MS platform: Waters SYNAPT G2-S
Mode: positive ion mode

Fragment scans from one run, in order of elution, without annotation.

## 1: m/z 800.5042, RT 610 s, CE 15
**over 50%** 800.4954
**20 to 50%** 785.4968
**5 to 20%** 62.0598,89.0597,177.1108,414.0095,700.4459,710.2437,740.9582,741.0684,742.4563,747.0838,754.4693,767.8936,768.0889,768.2720,769.1436,774.1678,774.4988,779.2445,785.8834,785.8981,788.2939,788.4926

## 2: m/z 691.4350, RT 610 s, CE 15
**over 50%** 691.4317
**20 to 50%** 89.0603,638.6838,682.7620
**5 to 20%** 257.1348,351.7207,505.3146,542.9394,644.4145,650.8948,652.2932,659.4058,663.9799,673.4141,674.0162,678.0822,678.1086,679.0961,680.7569,681.9388,682.5990,683.0807,683.4095,685.0579,686.4268,687.1479

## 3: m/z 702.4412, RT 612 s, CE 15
**over 50%** 702.4333
**5 to 20%** 133.0849,417.4993,426.7654,457.2782,464.2863,472.4918,489.2972,552.6218,553.3604,585.3735,610.0371,612.0411,668.6264,672.8320,674.4365,686.0370,688.4014,691.6410,691.8419,692.4143,692.9498,695.2209,700.9061

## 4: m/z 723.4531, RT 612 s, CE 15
**over 50%** 723.4516
**20 to 50%** 688.8505,705.4464,712.2507,714.6027
**5 to 20%** 89.0597,417.2431,656.6068,665.6281,689.1285,689.9184,691.6871,692.2549,694.4338,694.9210,698.0937,701.1642,703.4386,706.4308,707.0599,709.8409,711.7704,711.8013,711.8475,712.0427,712.0576,712.6053,721.9492

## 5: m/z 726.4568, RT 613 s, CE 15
**over 50%** 726.4556
**20 to 50%** 89.0602,133.0864,291.3429,504.8201,507.3061,507.4838,521.8215,560.4957,612.7174,640.6517,678.3624,678.4142,694.4306,694.9059,695.1110,700.1007,700.4482,702.4359,712.2717,712.4521,715.0492,715.2468,716.9484,717.2971,720.1558,721.1746,724.8458

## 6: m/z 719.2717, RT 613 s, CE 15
**over 50%** 719.2794
**20 to 50%** 89.0603,133.0843,387.2294,424.7695,523.3182,573.6050,583.0374,638.1344,649.3633,662.5369,681.4425,683.9263,689.9408,708.9395
**5 to 20%** 171.1230,354.8846,508.0970,538.0616,580.3447,607.3636,670.4202,683.2291,688.5436,695.0365,697.4296,704.1049,709.1025

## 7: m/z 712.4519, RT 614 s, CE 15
**over 50%** 712.4459
**20 to 50%** 671.4172,679.9235
**5 to 20%** 87.0439,89.0601,133.0846,215.1452,315.1800,399.7446,440.0149,474.3102,476.9445,482.7943,497.8063,526.5738,528.8259,556.3333,592.3821,597.8182,624.0260,665.6573,675.9271,677.9016,701.4358,701.7874,704.2338,708.2106,710.6297

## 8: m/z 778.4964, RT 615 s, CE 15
**over 50%** 778.4911
**5 to 20%** 89.0612,402.2393,519.3138,696.0885,721.2507,732.9770,752.4395,752.9001,759.0979,763.2963,765.6444,766.5807,767.6895,768.1005,770.3232,776.8881
**up to 5%** 546.5093,623.8801,724.4576,744.4567,750.6669,751.4484,752.7222,762.0565,768.1316

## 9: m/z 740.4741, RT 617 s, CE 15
**over 50%** 89.0614,133.0873,469.0290,655.3838,726.9499,727.4482,729.4532,740.4726
**20 to 50%** 519.3141,561.1542,563.6089,566.5914,584.2916,628.9832,629.3893,662.5958,668.8243,674.2217,683.4179,694.6926,720.5306,724.2538,724.2679,725.6761,727.0529,732.0698,735.9800,738.6381

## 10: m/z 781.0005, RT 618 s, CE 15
**over 50%** 184.0735,747.4816,767.6801
**20 to 50%** 86.0955,157.9563,547.3484,649.7450,690.6924,731.4446,741.4689,745.4661,750.0725,750.2841,754.1305,755.8734,758.1102,767.4943,768.8062,769.1080,769.5135,770.2810,770.4802,770.6772,772.8096,772.8245,780.9895,781.0025

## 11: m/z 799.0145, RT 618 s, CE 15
**over 50%** 782.7410,785.5077,797.1071,797.5042,799.0027
**20 to 50%** 89.0612,345.6965,417.2474,534.3268,627.3894,700.4116,718.2650,734.3143,748.1025,753.7338,772.4996,774.9555,780.3129,785.8843,788.4963,788.7050,788.7360,788.8853,790.7463,795.4485,797.3872,797.4933

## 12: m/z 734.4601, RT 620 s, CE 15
**over 50%** 677.7645,701.3545,702.4243,709.4431,710.4416,716.4507,723.4603,726.6334,734.4501,734.4641
**20 to 50%** 555.8411,634.8196,686.2641,713.4733,716.8748,719.1112,726.9626,732.6564,732.9474
